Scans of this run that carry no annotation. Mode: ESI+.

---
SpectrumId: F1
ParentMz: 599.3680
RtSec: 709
mz: [70.001, 112.906, 189.161, 261.101, 280.139, 324.290, 325.183, 327.735, 475.308, 488.210, 497.317, 560.296, 577.717, 582.402]
rel: [31, 63, 23, 31, 23, 53, 31, 29, 23, 31, 24, 29, 100, 58]

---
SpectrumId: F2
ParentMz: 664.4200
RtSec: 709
mz: [131.070, 133.989, 194.162, 272.106, 281.260, 285.074, 353.153, 462.712, 507.393, 510.815, 552.336, 582.962, 662.398, 664.428]
rel: [12, 12, 27, 10, 10, 12, 10, 10, 21, 10, 13, 11, 21, 100]

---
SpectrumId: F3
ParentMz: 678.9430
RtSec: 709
mz: [109.097, 243.945, 296.292, 383.930, 387.206, 418.885, 447.753, 493.339, 545.970, 573.828, 582.407, 592.377, 602.890, 678.948]
rel: [7, 5, 10, 6, 5, 5, 5, 4, 4, 7, 4, 4, 6, 100]

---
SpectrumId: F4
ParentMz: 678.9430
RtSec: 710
mz: [59.050, 109.102, 195.101, 277.216, 338.306, 519.662, 551.728, 552.969, 554.292, 564.214, 565.393, 629.834, 655.423, 661.098]
rel: [61, 57, 55, 63, 59, 67, 55, 69, 57, 53, 65, 61, 73, 100]

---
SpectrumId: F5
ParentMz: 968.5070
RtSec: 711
mz: [252.877, 563.129, 575.549, 595.273, 660.430, 683.630, 691.378, 749.793, 830.615, 906.702, 950.557]
rel: [53, 100, 50, 55, 80, 45, 73, 73, 47, 50, 57]

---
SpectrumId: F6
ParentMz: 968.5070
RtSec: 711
mz: [609.333, 770.370, 795.728, 834.292, 890.519, 895.940, 910.624, 924.413, 951.451, 968.498]
rel: [5, 4, 4, 4, 4, 5, 5, 4, 5, 100]

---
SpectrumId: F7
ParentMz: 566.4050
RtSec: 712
mz: [155.067, 283.132, 284.960, 330.105, 414.206, 441.211, 443.826, 482.873, 499.291, 503.333, 511.084, 544.026, 548.347, 557.644]
rel: [43, 62, 69, 100, 73, 43, 47, 45, 49, 67, 47, 91, 45, 43]

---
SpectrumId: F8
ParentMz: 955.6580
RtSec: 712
mz: [182.886, 287.057, 341.345, 635.445, 714.444, 723.417, 748.419, 757.407, 772.131, 797.428, 897.361, 926.428, 948.262, 955.657]
rel: [6, 9, 5, 6, 8, 7, 5, 6, 7, 5, 6, 9, 17, 100]

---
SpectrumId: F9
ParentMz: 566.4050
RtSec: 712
mz: [167.040, 215.187, 236.138, 330.089, 338.206, 394.223, 448.213, 464.455, 465.239, 479.295, 519.326, 527.323, 529.969, 544.645]
rel: [34, 45, 61, 100, 33, 42, 42, 46, 43, 42, 34, 37, 55, 78]

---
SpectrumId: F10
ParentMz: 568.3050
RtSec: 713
mz: [89.056, 153.071, 155.079, 161.103, 223.066, 270.138, 314.219, 330.097, 331.104, 357.936, 360.209, 367.198, 465.970, 512.326]
rel: [6, 8, 7, 9, 10, 21, 7, 100, 15, 8, 9, 9, 6, 7]

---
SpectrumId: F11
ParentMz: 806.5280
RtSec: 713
mz: [99.080, 142.156, 200.126, 220.167, 427.172, 429.267, 451.166, 538.184, 674.439, 677.381, 682.299, 760.499, 788.500, 806.529]
rel: [12, 6, 8, 6, 8, 9, 7, 8, 7, 8, 12, 9, 8, 100]

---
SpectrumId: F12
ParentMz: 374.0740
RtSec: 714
mz: [73.046, 105.074, 149.033, 256.739, 266.991, 268.001, 269.001, 269.013, 270.008, 273.168, 283.052, 342.023, 356.076, 357.060]
rel: [11, 19, 9, 10, 36, 100, 48, 12, 15, 8, 25, 10, 25, 10]

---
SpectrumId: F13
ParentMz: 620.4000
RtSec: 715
mz: [135.124, 238.252, 399.229, 419.265, 429.205, 452.318, 459.312, 503.367, 516.389, 563.147, 580.463, 603.363, 611.370, 620.403]
rel: [14, 7, 7, 15, 8, 11, 7, 15, 7, 18, 7, 13, 7, 100]

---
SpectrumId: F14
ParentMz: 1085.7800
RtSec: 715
mz: [337.207, 581.718, 703.429, 736.517, 758.330, 787.164, 864.320, 932.756, 1027.031, 1044.981, 1085.783]
rel: [4, 5, 4, 5, 4, 4, 4, 4, 4, 5, 100]

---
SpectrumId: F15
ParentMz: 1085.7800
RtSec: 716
mz: [411.285, 677.360, 679.476, 689.472, 721.633, 757.353, 765.444, 876.827, 899.471, 1004.969, 1005.016, 1006.446, 1023.488, 1069.767]
rel: [54, 46, 59, 51, 46, 62, 49, 77, 62, 59, 100, 46, 82, 46]

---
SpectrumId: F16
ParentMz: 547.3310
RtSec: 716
mz: [101.064, 186.080, 266.172, 278.126, 296.206, 349.282, 378.739, 416.337, 441.217, 445.989, 446.366, 502.337, 506.381, 545.029]
rel: [40, 45, 50, 53, 58, 63, 67, 52, 43, 47, 63, 67, 42, 100]

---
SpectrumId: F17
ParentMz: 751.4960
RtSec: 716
mz: [131.072, 221.083, 439.322, 512.361, 535.970, 602.287, 630.084, 664.780, 669.136, 670.380, 706.399, 731.780, 734.461, 751.507]
rel: [4, 4, 6, 5, 9, 4, 5, 4, 4, 4, 9, 4, 4, 100]

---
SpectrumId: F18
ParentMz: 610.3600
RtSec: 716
mz: [125.095, 273.108, 283.263, 283.284, 284.268, 371.105, 391.210, 413.352, 421.017, 464.154, 487.916, 508.317, 557.662, 610.369]
rel: [5, 4, 100, 5, 11, 4, 6, 4, 3, 3, 5, 4, 4, 19]

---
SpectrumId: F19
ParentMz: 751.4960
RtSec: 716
mz: [59.049, 83.086, 119.014, 354.899, 360.799, 503.853, 508.353, 532.273, 634.939, 675.389, 687.705, 691.320, 714.053, 751.491]
rel: [3, 4, 4, 4, 4, 5, 4, 9, 7, 10, 4, 9, 5, 100]

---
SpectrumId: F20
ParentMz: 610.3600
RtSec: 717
mz: [283.262, 283.280, 284.272, 312.301, 326.303, 356.084, 449.295, 455.292, 461.276, 489.128, 509.834, 569.271, 569.369, 610.363]
rel: [100, 15, 10, 8, 4, 5, 6, 7, 5, 4, 7, 7, 10, 5]

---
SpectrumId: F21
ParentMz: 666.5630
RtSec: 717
mz: [117.090, 186.134, 283.264, 284.261, 309.280, 309.297, 310.286, 469.367, 504.326, 563.371, 563.404, 576.138, 621.419, 632.427]
rel: [7, 8, 100, 9, 42, 14, 18, 6, 6, 8, 10, 6, 5, 6]

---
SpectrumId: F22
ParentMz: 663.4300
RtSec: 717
mz: [133.088, 170.089, 205.257, 251.175, 368.302, 451.249, 480.320, 495.184, 548.827, 557.999, 621.731, 641.913, 644.880, 663.438]
rel: [2, 2, 2, 5, 4, 2, 3, 3, 4, 3, 2, 5, 2, 100]

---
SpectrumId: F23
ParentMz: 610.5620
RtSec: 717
mz: [283.263, 311.300, 422.148, 481.321, 592.040, 599.005, 610.563]
rel: [100, 7, 4, 4, 4, 4, 27]

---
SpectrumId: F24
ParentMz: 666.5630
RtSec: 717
mz: [115.080, 272.191, 281.239, 283.260, 309.264, 309.279, 309.294, 310.286, 311.300, 447.293, 506.351, 619.414, 622.427, 666.569]
rel: [18, 16, 9, 100, 11, 46, 10, 23, 36, 10, 12, 13, 12, 14]

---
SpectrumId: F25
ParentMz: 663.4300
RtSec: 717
mz: [87.057, 113.059, 283.844, 289.743, 307.216, 319.080, 319.154, 348.985, 519.821, 583.531, 595.229, 605.404, 626.062, 663.432]
rel: [3, 3, 10, 3, 3, 3, 3, 3, 3, 3, 3, 4, 3, 100]

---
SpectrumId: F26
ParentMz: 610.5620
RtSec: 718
mz: [152.081, 250.042, 255.229, 283.263, 311.295, 404.258, 425.145, 569.336, 610.560]
rel: [4, 7, 5, 100, 14, 5, 7, 3, 15]

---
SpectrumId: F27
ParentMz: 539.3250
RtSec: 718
mz: [89.064, 133.081, 162.092, 203.172, 217.165, 243.073, 275.196, 277.213, 299.247, 337.094, 351.206, 377.220, 439.124, 454.347]
rel: [100, 45, 30, 27, 29, 46, 43, 28, 28, 47, 31, 29, 37, 33]

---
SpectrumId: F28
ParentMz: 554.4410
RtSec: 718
mz: [85.103, 89.057, 89.063, 111.116, 127.148, 133.081, 133.088, 177.113, 177.124, 276.288, 283.179, 327.205, 462.714, 513.195]
rel: [17, 25, 65, 20, 20, 30, 100, 32, 17, 17, 16, 52, 21, 16]

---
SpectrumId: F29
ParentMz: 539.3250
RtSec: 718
mz: [133.084, 133.097, 156.016, 227.175, 228.005, 245.110, 276.991, 327.207, 437.206, 439.770, 492.355, 498.366, 503.320, 516.350]
rel: [66, 23, 29, 32, 27, 33, 22, 25, 29, 32, 22, 22, 25, 100]

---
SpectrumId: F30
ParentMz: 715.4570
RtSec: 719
mz: [87.085, 290.205, 293.104, 381.289, 496.339, 500.128, 549.833, 555.246, 600.176, 633.408, 644.372, 658.363, 675.867, 698.481]
rel: [57, 57, 57, 84, 65, 68, 100, 89, 76, 59, 57, 57, 70, 68]

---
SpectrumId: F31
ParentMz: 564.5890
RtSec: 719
mz: [115.083, 168.135, 189.027, 189.161, 211.203, 267.275, 282.279, 299.359, 391.965, 420.724, 441.800, 442.806, 488.452, 529.438]
rel: [26, 19, 19, 20, 20, 76, 25, 29, 19, 25, 100, 31, 19, 35]

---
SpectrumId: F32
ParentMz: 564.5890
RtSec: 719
mz: [149.030, 168.135, 177.124, 267.265, 268.268, 271.161, 283.098, 291.238, 298.343, 298.354, 367.266, 391.285, 430.700, 519.398]
rel: [91, 49, 35, 100, 52, 40, 48, 37, 69, 43, 56, 36, 45, 59]

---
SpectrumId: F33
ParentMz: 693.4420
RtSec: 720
mz: [132.085, 137.099, 139.111, 238.907, 295.225, 310.294, 327.179, 461.209, 477.657, 523.379, 543.401, 623.479, 653.327, 674.912]
rel: [34, 47, 45, 100, 42, 45, 40, 39, 35, 34, 34, 32, 32, 32]

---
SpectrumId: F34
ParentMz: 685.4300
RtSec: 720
mz: [179.124, 183.022, 350.210, 362.653, 379.342, 415.223, 438.306, 448.232, 467.296, 478.289, 479.283, 586.579, 587.480, 609.388]
rel: [79, 59, 62, 64, 56, 59, 56, 85, 62, 69, 100, 62, 59, 97]

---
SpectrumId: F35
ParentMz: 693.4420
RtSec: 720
mz: [147.103, 229.178, 260.162, 309.278, 309.289, 315.118, 372.738, 493.351, 520.342, 542.947, 564.400, 580.181, 602.837, 653.398]
rel: [45, 100, 26, 60, 96, 32, 31, 31, 26, 33, 29, 30, 29, 39]

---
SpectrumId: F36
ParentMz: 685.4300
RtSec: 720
mz: [133.091, 219.094, 239.192, 305.091, 306.926, 331.123, 398.949, 453.213, 464.822, 505.149, 617.478, 655.937, 667.389, 685.439]
rel: [12, 6, 9, 7, 8, 9, 5, 8, 11, 10, 9, 8, 6, 100]

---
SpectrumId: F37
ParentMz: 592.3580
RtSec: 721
mz: [83.049, 117.096, 142.159, 186.089, 235.180, 249.161, 284.269, 327.753, 341.311, 424.207, 456.319, 502.519, 551.371, 569.841]
rel: [30, 66, 34, 29, 100, 40, 28, 27, 51, 29, 34, 33, 30, 30]

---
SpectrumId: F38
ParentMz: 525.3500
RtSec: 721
mz: [89.062, 133.093, 164.111, 236.962, 283.172, 315.164, 327.215, 329.232, 367.191, 429.156, 483.257, 484.348, 485.336, 508.443]
rel: [36, 28, 27, 28, 37, 36, 100, 26, 41, 27, 43, 75, 49, 26]

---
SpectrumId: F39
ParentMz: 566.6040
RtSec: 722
mz: [117.095, 126.103, 173.135, 197.024, 371.145, 405.248, 414.893, 422.378, 442.810, 443.790, 443.805, 544.017, 548.380, 550.487]
rel: [71, 37, 45, 45, 65, 40, 46, 87, 42, 69, 100, 60, 37, 54]

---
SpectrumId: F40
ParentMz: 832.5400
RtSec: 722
mz: [221.083, 281.061, 329.313, 381.240, 453.122, 503.119, 523.412, 545.401, 545.706, 600.569, 670.088, 672.468, 679.461, 832.539]
rel: [3, 7, 5, 4, 6, 4, 4, 6, 5, 10, 5, 4, 5, 100]

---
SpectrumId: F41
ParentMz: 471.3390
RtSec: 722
mz: [113.063, 120.963, 157.065, 159.104, 208.899, 232.144, 283.267, 315.155, 315.166, 331.153, 345.174, 388.367, 430.262, 454.292]
rel: [21, 47, 34, 100, 39, 50, 33, 23, 21, 22, 28, 45, 21, 24]

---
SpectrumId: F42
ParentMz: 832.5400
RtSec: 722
mz: [147.068, 221.088, 281.046, 281.060, 291.217, 341.032, 355.069, 414.304, 429.102, 430.103, 741.401, 749.483, 765.936, 832.544]
rel: [5, 11, 4, 8, 5, 10, 8, 4, 7, 7, 4, 7, 5, 100]

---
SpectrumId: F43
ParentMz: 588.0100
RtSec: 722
mz: [80.954, 201.146, 227.125, 269.159, 340.302, 385.877, 415.293, 504.337, 545.311, 548.378, 548.680, 560.391, 573.713, 583.317]
rel: [50, 32, 46, 41, 36, 33, 57, 36, 38, 32, 59, 32, 100, 30]

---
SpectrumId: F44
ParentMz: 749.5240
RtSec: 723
mz: [143.107, 406.897, 409.285, 471.266, 561.274, 575.328, 580.093, 591.375, 613.893, 676.969, 680.392, 693.496, 709.952, 727.389]
rel: [33, 38, 35, 33, 33, 35, 58, 33, 33, 50, 36, 44, 100, 36]

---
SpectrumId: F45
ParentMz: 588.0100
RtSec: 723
mz: [237.144, 240.141, 263.124, 280.198, 374.805, 403.223, 415.376, 418.250, 426.011, 448.209, 449.371, 471.311, 551.098, 564.160]
rel: [76, 87, 59, 59, 70, 55, 100, 63, 55, 87, 51, 55, 51, 53]

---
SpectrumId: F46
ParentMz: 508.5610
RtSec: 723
mz: [134.066, 140.056, 162.050, 163.140, 173.068, 219.126, 349.242, 387.252, 438.345, 445.362, 448.228, 449.356, 464.194, 469.331]
rel: [57, 79, 62, 57, 93, 95, 69, 55, 71, 57, 62, 57, 100, 83]

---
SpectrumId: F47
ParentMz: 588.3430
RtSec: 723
mz: [203.122, 231.173, 327.259, 332.250, 381.085, 413.829, 414.108, 463.656, 491.311, 503.448, 521.320, 527.127, 543.296, 555.391]
rel: [38, 42, 38, 99, 66, 40, 46, 72, 40, 45, 48, 40, 43, 100]

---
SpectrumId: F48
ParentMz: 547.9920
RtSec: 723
mz: [205.049, 236.125, 259.167, 276.005, 287.002, 338.218, 355.227, 365.207, 367.192, 409.311, 451.381, 457.745, 474.297, 507.309]
rel: [70, 47, 40, 51, 40, 40, 55, 55, 40, 43, 100, 64, 45, 74]

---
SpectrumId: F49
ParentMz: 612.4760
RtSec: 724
mz: [147.099, 249.168, 257.248, 269.245, 271.260, 356.326, 363.319, 381.195, 452.193, 496.261, 542.715, 580.094, 584.881, 595.420]
rel: [58, 42, 51, 69, 100, 42, 55, 91, 39, 40, 39, 39, 51, 40]

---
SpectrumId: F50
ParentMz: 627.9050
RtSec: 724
mz: [108.091, 117.092, 242.854, 270.256, 319.181, 347.099, 347.299, 415.254, 416.261, 538.474, 543.735, 582.049, 594.019, 599.423]
rel: [56, 39, 35, 75, 94, 57, 38, 100, 54, 53, 79, 40, 39, 83]

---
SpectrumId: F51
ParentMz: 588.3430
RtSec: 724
mz: [97.108, 156.138, 188.097, 250.187, 252.147, 318.886, 348.937, 363.356, 373.155, 445.291, 457.256, 552.077, 552.573, 571.263]
rel: [32, 49, 39, 27, 51, 29, 37, 28, 32, 100, 29, 37, 69, 29]

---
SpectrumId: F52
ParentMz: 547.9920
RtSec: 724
mz: [90.980, 95.091, 200.970, 247.168, 257.260, 285.025, 305.971, 347.146, 419.271, 448.219, 449.222, 449.248, 455.350, 503.335]
rel: [43, 55, 51, 43, 100, 43, 51, 43, 78, 43, 49, 78, 43, 67]

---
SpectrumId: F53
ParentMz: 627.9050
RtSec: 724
mz: [105.038, 113.064, 167.122, 224.172, 237.172, 299.175, 301.195, 369.272, 415.333, 425.268, 440.383, 496.372, 616.506, 627.904]
rel: [45, 14, 26, 33, 22, 17, 18, 19, 14, 15, 17, 45, 15, 100]

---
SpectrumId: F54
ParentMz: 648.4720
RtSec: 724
mz: [225.078, 233.890, 240.882, 256.199, 366.355, 467.800, 533.333, 550.451, 561.457, 582.299, 612.192, 626.317, 626.744, 632.469]
rel: [70, 33, 47, 36, 57, 36, 33, 41, 33, 37, 100, 50, 36, 53]

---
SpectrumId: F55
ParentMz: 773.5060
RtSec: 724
mz: [184.067, 308.208, 486.046, 512.378, 531.398, 551.751, 559.006, 619.921, 622.145, 716.491, 729.443, 733.431, 737.977, 773.513]
rel: [5, 6, 9, 7, 6, 5, 8, 5, 6, 10, 8, 5, 19, 100]

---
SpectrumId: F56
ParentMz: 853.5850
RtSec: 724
mz: [152.122, 577.274, 592.434, 619.401, 642.397, 709.478, 772.927, 787.550, 797.064, 804.527, 819.528, 822.355, 837.565, 853.582]
rel: [8, 10, 9, 9, 8, 12, 8, 8, 32, 11, 8, 9, 8, 100]

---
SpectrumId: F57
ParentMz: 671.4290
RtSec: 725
mz: [83.050, 94.070, 175.100, 206.114, 261.193, 273.151, 305.211, 357.257, 458.311, 529.320, 642.425, 653.454, 654.382, 671.428]
rel: [8, 22, 8, 7, 9, 8, 6, 7, 18, 6, 12, 9, 14, 100]

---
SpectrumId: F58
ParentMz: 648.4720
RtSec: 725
mz: [121.107, 235.188, 261.099, 314.288, 318.202, 394.269, 452.512, 479.455, 602.411, 603.349, 605.435, 609.587, 610.475, 617.368]
rel: [43, 51, 58, 100, 40, 47, 40, 72, 43, 57, 55, 45, 45, 42]

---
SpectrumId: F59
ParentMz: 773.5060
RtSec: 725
mz: [201.169, 226.953, 253.134, 330.216, 369.208, 436.222, 469.284, 474.253, 487.101, 590.312, 713.753, 719.428, 739.457, 773.502]
rel: [10, 7, 18, 15, 8, 7, 8, 11, 8, 7, 9, 12, 8, 100]

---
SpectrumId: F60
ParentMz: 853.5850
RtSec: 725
mz: [175.133, 365.317, 485.710, 569.178, 740.835, 769.442, 784.279, 788.524, 795.255, 810.526, 820.445, 846.017, 850.264, 853.584]
rel: [4, 4, 4, 4, 4, 6, 4, 4, 6, 8, 5, 5, 10, 100]

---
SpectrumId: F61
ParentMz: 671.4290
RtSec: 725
mz: [109.109, 133.090, 197.891, 221.084, 252.146, 254.159, 291.208, 292.149, 325.024, 440.906, 553.370, 566.254, 571.550, 627.933]
rel: [37, 100, 58, 34, 29, 50, 36, 32, 43, 38, 33, 46, 32, 38]

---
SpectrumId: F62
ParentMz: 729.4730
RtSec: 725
mz: [206.186, 304.128, 357.130, 373.935, 467.285, 530.490, 531.446, 550.471, 550.508, 551.496, 597.328, 675.453, 711.459, 711.540]
rel: [53, 38, 37, 47, 37, 37, 49, 100, 37, 49, 56, 47, 40, 56]

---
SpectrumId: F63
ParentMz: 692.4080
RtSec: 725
mz: [200.105, 309.277, 397.368, 409.950, 435.325, 443.095, 489.326, 503.347, 551.518, 618.368, 624.479, 650.383, 670.421, 692.412]
rel: [40, 37, 54, 30, 82, 27, 27, 29, 28, 26, 26, 27, 42, 100]

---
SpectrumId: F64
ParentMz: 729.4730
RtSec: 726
mz: [131.081, 177.109, 268.296, 272.267, 435.768, 562.310, 592.383, 608.894, 617.343, 620.844, 635.363, 645.345, 666.249, 729.482]
rel: [4, 3, 2, 3, 2, 2, 2, 4, 4, 3, 2, 3, 4, 100]

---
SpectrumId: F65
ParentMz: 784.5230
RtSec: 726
mz: [216.134, 224.088, 429.029, 430.277, 454.893, 580.049, 594.367, 625.476, 669.238, 687.424, 700.117, 725.440, 727.508, 784.527]
rel: [1, 1, 1, 1, 1, 1, 1, 1, 1, 1, 2, 1, 1, 100]

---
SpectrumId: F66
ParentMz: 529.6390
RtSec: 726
mz: [97.032, 149.132, 150.078, 176.122, 233.156, 267.031, 327.191, 409.309, 414.278, 447.228, 448.206, 448.234, 471.235, 493.373]
rel: [19, 22, 22, 19, 22, 18, 22, 32, 19, 19, 100, 23, 22, 22]

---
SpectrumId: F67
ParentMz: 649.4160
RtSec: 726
mz: [133.084, 200.133, 255.250, 299.159, 309.274, 351.224, 392.105, 414.262, 447.283, 505.359, 514.624, 551.396, 590.184, 611.725]
rel: [37, 52, 100, 69, 43, 48, 37, 41, 56, 46, 59, 54, 39, 46]

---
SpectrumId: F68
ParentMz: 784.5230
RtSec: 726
mz: [87.041, 144.081, 173.123, 186.121, 200.152, 274.170, 281.179, 383.945, 459.219, 652.409, 656.696, 706.089, 744.955, 784.533]
rel: [1, 3, 1, 1, 2, 1, 1, 1, 2, 2, 1, 1, 1, 100]

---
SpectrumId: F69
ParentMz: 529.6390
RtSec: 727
mz: [156.944, 171.183, 174.881, 215.090, 278.210, 319.068, 345.220, 407.826, 447.351, 447.798, 448.216, 469.377, 513.366, 522.612]
rel: [10, 23, 9, 9, 12, 10, 12, 14, 12, 12, 100, 17, 12, 13]

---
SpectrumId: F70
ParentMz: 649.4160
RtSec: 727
mz: [223.984, 264.181, 321.072, 355.195, 361.194, 367.206, 448.223, 449.250, 454.229, 486.353, 600.194, 628.052, 632.476, 649.423]
rel: [6, 8, 5, 5, 7, 5, 7, 6, 9, 6, 5, 9, 8, 100]

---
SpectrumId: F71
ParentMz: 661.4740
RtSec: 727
mz: [95.081, 165.094, 166.083, 178.058, 219.790, 243.823, 262.187, 321.249, 328.112, 353.342, 480.532, 525.950, 578.320, 641.340]
rel: [41, 29, 36, 33, 29, 59, 51, 100, 40, 33, 40, 40, 49, 36]

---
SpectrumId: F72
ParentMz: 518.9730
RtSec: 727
mz: [159.126, 181.084, 207.021, 268.914, 302.114, 331.388, 358.941, 375.321, 418.236, 431.366, 461.414, 479.323, 499.983, 501.239]
rel: [36, 42, 100, 36, 34, 93, 36, 54, 36, 42, 39, 55, 36, 49]

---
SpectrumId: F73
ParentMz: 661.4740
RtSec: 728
mz: [136.062, 157.122, 216.199, 309.288, 337.313, 400.942, 492.257, 494.319, 505.376, 536.822, 579.393, 598.012, 600.053, 614.183]
rel: [33, 36, 100, 37, 33, 44, 49, 69, 38, 32, 44, 35, 33, 40]

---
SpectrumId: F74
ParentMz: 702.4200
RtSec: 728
mz: [117.090, 133.104, 159.107, 175.140, 178.125, 219.130, 271.148, 355.062, 370.240, 406.798, 454.325, 544.313, 546.980, 673.940]
rel: [51, 100, 45, 62, 61, 45, 85, 53, 95, 58, 44, 64, 51, 77]

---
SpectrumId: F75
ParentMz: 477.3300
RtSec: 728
mz: [149.025, 182.154, 191.055, 191.106, 221.109, 221.123, 222.125, 272.185, 303.806, 317.160, 437.233, 447.338, 448.347, 448.363]
rel: [42, 38, 30, 32, 77, 88, 35, 37, 28, 100, 23, 97, 50, 21]

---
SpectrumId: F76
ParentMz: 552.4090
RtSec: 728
mz: [136.080, 163.015, 215.087, 215.098, 283.152, 296.336, 331.247, 413.300, 443.227, 454.250, 480.368, 511.375, 512.344, 552.401]
rel: [7, 8, 100, 76, 7, 13, 6, 10, 7, 9, 7, 7, 13, 17]

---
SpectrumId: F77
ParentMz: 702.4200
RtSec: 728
mz: [168.112, 221.141, 232.166, 265.024, 305.166, 333.287, 489.280, 508.263, 539.382, 650.314, 656.412, 672.424, 673.455, 680.413]
rel: [57, 56, 100, 61, 53, 53, 39, 53, 44, 43, 46, 56, 57, 96]

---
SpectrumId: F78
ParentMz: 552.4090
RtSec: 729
mz: [133.084, 152.104, 215.049, 215.090, 216.094, 230.124, 235.209, 246.118, 267.159, 289.019, 292.260, 337.225, 512.274, 552.413]
rel: [5, 5, 5, 100, 8, 5, 5, 6, 5, 5, 6, 5, 7, 20]

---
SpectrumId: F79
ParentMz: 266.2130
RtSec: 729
mz: [67.053, 69.072, 83.087, 95.087, 98.984, 109.103, 119.084, 140.984, 161.127, 164.104, 164.156, 181.100, 191.001, 209.025]
rel: [11, 4, 5, 10, 100, 9, 4, 9, 4, 4, 5, 5, 4, 4]

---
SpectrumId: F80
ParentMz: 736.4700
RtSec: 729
mz: [59.050, 227.019, 237.175, 237.235, 348.192, 354.018, 637.926, 654.525, 689.531, 692.852, 694.943, 695.423, 707.992, 736.472]
rel: [19, 13, 18, 26, 17, 14, 13, 14, 16, 14, 42, 18, 16, 100]

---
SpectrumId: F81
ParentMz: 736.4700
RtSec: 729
mz: [226.962, 257.822, 311.190, 465.241, 469.373, 506.284, 653.271, 680.402, 691.212, 695.442, 702.387, 705.313, 707.469, 736.476]
rel: [6, 10, 7, 6, 6, 7, 8, 7, 7, 7, 8, 8, 14, 100]

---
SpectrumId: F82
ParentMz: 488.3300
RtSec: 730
mz: [68.023, 107.977, 161.132, 177.101, 235.130, 291.872, 307.056, 318.183, 324.213, 433.361, 447.358, 448.215, 448.314, 468.304]
rel: [15, 5, 6, 10, 5, 6, 4, 7, 5, 5, 5, 100, 4, 5]

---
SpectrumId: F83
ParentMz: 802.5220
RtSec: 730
mz: [113.140, 177.109, 177.116, 381.227, 422.961, 471.323, 528.319, 542.098, 650.422, 659.969, 677.580, 772.971, 787.480, 802.526]
rel: [9, 6, 5, 6, 5, 5, 8, 7, 5, 7, 5, 15, 5, 100]

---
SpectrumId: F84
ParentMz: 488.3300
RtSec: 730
mz: [126.976, 208.170, 257.090, 260.203, 307.187, 357.360, 397.319, 414.302, 430.262, 447.283, 448.211, 448.301, 449.218, 488.328]
rel: [6, 8, 5, 4, 5, 5, 5, 4, 4, 4, 100, 6, 8, 12]

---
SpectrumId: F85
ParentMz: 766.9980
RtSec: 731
mz: [200.104, 285.033, 368.217, 390.303, 428.328, 431.101, 669.384, 683.398, 685.898, 694.431, 709.473, 748.728, 750.480, 767.003]
rel: [6, 8, 5, 6, 10, 7, 6, 10, 6, 5, 5, 6, 12, 100]

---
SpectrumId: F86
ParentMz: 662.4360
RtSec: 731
mz: [101.067, 391.284, 487.168, 501.110, 510.435, 594.529, 628.402, 628.421, 628.889, 628.910, 629.067, 629.408, 629.434, 645.363]
rel: [9, 9, 10, 9, 9, 11, 57, 100, 23, 24, 25, 12, 25, 12]

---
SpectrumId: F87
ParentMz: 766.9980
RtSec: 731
mz: [273.189, 459.388, 519.264, 539.728, 588.468, 598.353, 600.964, 616.689, 631.839, 726.957, 739.355, 757.474, 761.202, 767.006]
rel: [4, 4, 5, 6, 6, 7, 5, 4, 5, 4, 4, 7, 6, 100]

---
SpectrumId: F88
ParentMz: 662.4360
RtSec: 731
mz: [268.198, 469.336, 489.075, 518.664, 546.305, 547.379, 562.356, 571.393, 604.198, 623.417, 628.416, 628.909, 629.918, 640.740]
rel: [15, 22, 24, 16, 31, 22, 62, 26, 34, 19, 65, 100, 16, 24]

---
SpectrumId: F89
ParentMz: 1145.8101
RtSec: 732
mz: [411.080, 554.033, 627.451, 794.403, 795.395, 811.898, 867.744, 1069.205, 1088.574, 1088.850, 1105.742]
rel: [47, 100, 60, 45, 55, 65, 45, 88, 50, 60, 45]

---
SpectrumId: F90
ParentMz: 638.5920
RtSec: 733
mz: [283.257, 283.266, 301.911, 311.296, 321.157, 326.227, 327.151, 353.187, 478.651, 498.746, 537.290, 581.406, 591.400, 616.396]
rel: [63, 100, 12, 63, 11, 9, 34, 9, 12, 10, 28, 11, 17, 20]

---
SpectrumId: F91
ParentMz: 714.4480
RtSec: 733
mz: [184.076, 376.332, 381.196, 406.352, 478.322, 489.309, 504.810, 526.342, 562.365, 623.389, 678.507, 691.465, 697.444, 705.125]
rel: [86, 49, 55, 61, 43, 45, 43, 49, 96, 100, 47, 57, 63, 61]

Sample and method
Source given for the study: cover crops
Preparation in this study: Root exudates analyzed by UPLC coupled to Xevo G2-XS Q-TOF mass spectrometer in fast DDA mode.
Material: root exudate
Project: CoverCrop RootExudates LCMS/MS DDA
